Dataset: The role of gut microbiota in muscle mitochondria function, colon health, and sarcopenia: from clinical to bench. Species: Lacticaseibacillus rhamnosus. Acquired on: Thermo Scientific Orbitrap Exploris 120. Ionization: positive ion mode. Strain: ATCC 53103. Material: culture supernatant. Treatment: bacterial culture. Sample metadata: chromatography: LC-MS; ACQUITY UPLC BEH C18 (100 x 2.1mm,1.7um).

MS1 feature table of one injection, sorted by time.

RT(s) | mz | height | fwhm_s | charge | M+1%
93 | 972.6 | 6.7e5 | 3 | - | -
93 | 377.2 | 6.6e5 | 7 | - | -
93 | 173.1 | 6.3e5 | 7 | - | -
93 | 879.1 | 5.7e5 | 9 | - | -
93 | 239.1 | 5.4e5 | 5 | - | -
93 | 950.6 | 5.3e5 | 9 | - | -
93 | 949.6 | 5.1e5 | 5 | - | -
93 | 618.4 | 5.1e5 | 12 | - | -
93 | 705.5 | 5.0e5 | 5 | - | -
93 | 822.0 | 4.7e5 | 9 | - | -
94 | 650.8 | 3.1e6 | 11 | 1 | 50
94 | 674.1 | 2.6e6 | 8 | - | -
94 | 673.8 | 2.4e6 | 11 | - | -
94 | 989.0 | 1.7e6 | 14 | - | -
94 | 666.4 | 1.7e6 | 11 | - | -
94 | 967.1 | 1.5e6 | 8 | - | -
94 | 1044.6 | 1.1e6 | 15 | 1 | 66
94 | 618.1 | 1.0e6 | 8 | - | -
94 | 895.6 | 8.3e5 | 6 | - | -
94 | 684.8 | 6.7e5 | 13 | - | -
94 | 1017.2 | 6.6e5 | 6 | - | -
94 | 655.1 | 6.2e5 | 13 | - | -
95 | 154.1 | 7.2e6 | 6 | 1 | 7
95 | 111.1 | 1.9e6 | 32 | - | -
95 | 966.6 | 1.6e6 | 11 | - | -
95 | 670.1 | 8.9e5 | 11 | - | -
95 | 143.1 | 8.5e5 | 3 | - | -
95 | 1005.6 | 8.3e5 | 9 | - | -
95 | 965.3 | 6.0e5 | 10 | 1 | 95
95 | 681.4 | 6.0e5 | 3 | - | -
95 | 965.6 | 5.8e5 | 17 | - | -
95 | 889.4 | 4.9e5 | 10 | - | -
95 | 435.3 | 7.9e5 | 4 | - | -
95 | 666.8 | 7.0e5 | 10 | - | -
96 | 666.1 | 3.4e6 | 13 | - | -
96 | 676.4 | 1.8e6 | 7 | - | -
96 | 974.3 | 1.7e6 | 5 | - | -
96 | 974.0 | 1.4e6 | 13 | - | -
96 | 676.8 | 1.2e6 | 7 | - | -
96 | 1001.6 | 9.9e5 | 4 | - | -
